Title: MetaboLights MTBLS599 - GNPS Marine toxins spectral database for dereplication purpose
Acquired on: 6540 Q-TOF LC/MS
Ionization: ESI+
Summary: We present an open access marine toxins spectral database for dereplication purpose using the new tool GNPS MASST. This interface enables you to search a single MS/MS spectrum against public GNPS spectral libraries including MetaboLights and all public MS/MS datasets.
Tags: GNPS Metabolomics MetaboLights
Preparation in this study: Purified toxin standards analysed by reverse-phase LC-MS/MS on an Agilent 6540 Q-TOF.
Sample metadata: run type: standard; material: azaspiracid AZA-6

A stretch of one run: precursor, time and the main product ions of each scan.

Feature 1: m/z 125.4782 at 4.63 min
62.9285(100)
64.9267(36)
67.0538(22)
70.0643(23)
73.0280(22)
77.0381(32)
79.0536(21)
81.0689(20)
87.0436(33)
89.0594(63)

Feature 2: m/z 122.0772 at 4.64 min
62.9285(100)
64.9270(53)
67.0536(26)
69.0696(21)
70.0639(23)
73.0279(19)
77.0380(22)
87.0429(27)
89.0593(62)
91.0530(23)

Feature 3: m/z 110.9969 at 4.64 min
62.9283(100)
64.9267(45)
67.0535(24)
69.0694(19)
70.0651(25)
73.0276(21)
77.0382(26)
79.0532(20)
87.0435(24)
89.0594(62)

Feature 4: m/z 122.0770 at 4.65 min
62.9286(100)
64.9265(44)
67.0539(29)
69.0692(19)
70.0648(29)
77.0378(27)
81.0696(20)
87.0434(24)
89.0591(76)
91.0530(22)

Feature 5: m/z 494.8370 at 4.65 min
62.9286(100)
64.9266(44)
67.0537(26)
70.0648(29)
73.0277(28)
77.0382(28)
87.0434(31)
89.0590(67)
91.0537(25)
133.0850(30)

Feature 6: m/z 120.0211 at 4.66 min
62.9286(100)
64.9265(42)
67.0535(26)
70.0648(28)
73.0283(25)
77.0379(23)
79.0535(21)
81.0690(22)
87.0438(26)
89.0593(67)

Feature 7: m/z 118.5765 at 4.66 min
62.9286(100)
64.9266(32)
67.0537(21)
70.0649(25)
71.0489(19)
77.0381(22)
81.0695(18)
87.0436(23)
89.0593(54)
91.0538(21)

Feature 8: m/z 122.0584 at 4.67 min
62.9286(100)
64.9269(46)
67.0539(29)
69.0697(21)
70.0645(32)
77.0380(25)
79.0537(25)
87.0433(28)
89.0595(81)
91.0533(26)

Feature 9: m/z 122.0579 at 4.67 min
62.9285(100)
64.9267(54)
67.0534(25)
69.0693(22)
70.0652(29)
77.0383(34)
79.0535(21)
87.0438(29)
89.0593(72)
91.0540(26)

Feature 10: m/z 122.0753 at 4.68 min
62.9287(100)
64.9267(45)
67.0535(25)
70.0647(29)
73.0280(25)
77.0381(28)
81.0699(24)
87.0430(37)
89.0594(76)
91.0536(30)

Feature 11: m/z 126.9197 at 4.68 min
62.9287(100)
64.9272(43)
67.0538(20)
70.0649(30)
73.0276(21)
77.0382(24)
81.0689(26)
87.0438(22)
89.0592(69)
91.0537(23)

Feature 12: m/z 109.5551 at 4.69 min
62.9286(100)
64.9268(41)
67.0540(26)
70.0649(32)
73.0274(22)
77.0381(31)
81.0695(25)
87.0432(21)
89.0591(69)
91.0542(27)

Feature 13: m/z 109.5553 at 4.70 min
62.9287(100)
64.9265(52)
67.0535(29)
70.0646(31)
73.0282(26)
77.0381(30)
79.0536(23)
81.0688(22)
87.0435(26)
89.0595(60)

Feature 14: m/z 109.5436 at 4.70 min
62.9227(100)
64.9207(43)
67.0477(28)
70.0585(22)
77.0308(35)
79.0468(28)
81.0618(25)
87.0349(22)
89.0511(84)
91.0452(25)

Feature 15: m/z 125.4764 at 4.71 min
62.9284(100)
64.9269(41)
67.0535(32)
69.0693(18)
70.0646(27)
77.0381(32)
79.0535(20)
87.0431(21)
89.0593(65)
91.0536(20)

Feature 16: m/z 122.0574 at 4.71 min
62.9286(100)
64.9268(46)
67.0531(26)
70.0649(25)
77.0381(31)
79.0532(20)
81.0693(18)
87.0438(28)
89.0591(73)
91.0530(24)

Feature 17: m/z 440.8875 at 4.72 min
62.9286(100)
64.9267(47)
67.0537(32)
70.0650(23)
77.0383(31)
79.0537(27)
87.0432(23)
89.0590(64)
91.0539(23)
95.0847(22)

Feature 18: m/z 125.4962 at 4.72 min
62.9286(100)
64.9266(33)
67.0535(27)
70.0648(24)
77.0377(29)
79.0537(20)
81.0693(20)
87.0436(25)
89.0593(58)
91.0540(20)

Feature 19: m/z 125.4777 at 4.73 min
62.9285(100)
64.9264(45)
67.0537(27)
70.0643(23)
73.0281(23)
77.0385(32)
81.0694(21)
87.0434(20)
89.0589(50)
91.0535(16)

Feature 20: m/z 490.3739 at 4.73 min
62.9287(100)
64.9267(35)
67.0535(27)
70.0648(19)
73.0279(19)
77.0377(28)
79.0541(24)
89.0594(69)
91.0538(28)
133.0854(20)

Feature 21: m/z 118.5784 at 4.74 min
62.9286(100)
64.9268(48)
67.0536(42)
70.0646(28)
77.0381(42)
79.0533(24)
81.0693(30)
87.0437(24)
89.0589(72)
91.0533(24)

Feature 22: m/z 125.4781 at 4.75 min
62.9287(100)
64.9267(47)
67.0538(26)
70.0647(23)
73.0277(22)
77.0381(34)
79.0535(22)
81.0690(24)
87.0437(24)
89.0590(63)

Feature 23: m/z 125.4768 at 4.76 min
62.9286(100)
64.9267(41)
67.0535(32)
73.0279(21)
77.0382(27)
79.0538(27)
81.0689(22)
87.0433(24)
89.0593(51)
91.0533(22)

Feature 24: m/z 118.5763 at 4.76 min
62.9286(100)
64.9267(43)
67.0538(26)
70.0645(25)
77.0380(26)
79.0543(20)
81.0690(21)
87.0435(21)
89.0593(61)
91.0539(21)

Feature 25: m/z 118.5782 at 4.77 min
62.9286(100)
64.9268(48)
67.0539(28)
70.0651(24)
77.0384(34)
79.0540(23)
81.0693(22)
87.0435(21)
89.0594(68)
91.0540(23)

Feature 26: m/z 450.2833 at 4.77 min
62.9286(100)
64.9268(40)
67.0538(31)
73.0275(20)
77.0381(30)
79.0539(22)
81.0695(29)
87.0436(24)
89.0593(66)
133.0856(18)

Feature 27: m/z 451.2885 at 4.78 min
62.9285(100)
64.9266(45)
67.0538(29)
69.0693(19)
73.0284(19)
77.0386(30)
79.0536(25)
87.0433(26)
89.0596(70)
91.0540(24)

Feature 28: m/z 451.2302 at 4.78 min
62.9228(100)
64.9209(39)
67.0478(23)
70.0593(23)
73.0210(18)
77.0311(35)
81.0618(20)
87.0355(24)
89.0511(59)
91.0458(23)

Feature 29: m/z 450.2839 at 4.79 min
62.9285(100)
64.9267(35)
67.0539(28)
69.0692(24)
70.0650(30)
77.0380(34)
79.0535(20)
81.0696(20)
89.0594(54)
91.0536(21)

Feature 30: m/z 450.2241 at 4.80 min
62.9227(100)
64.9206(40)
67.0473(29)
70.0585(25)
73.0210(20)
77.0309(35)
79.0458(19)
81.0614(21)
89.0509(55)
91.0450(21)
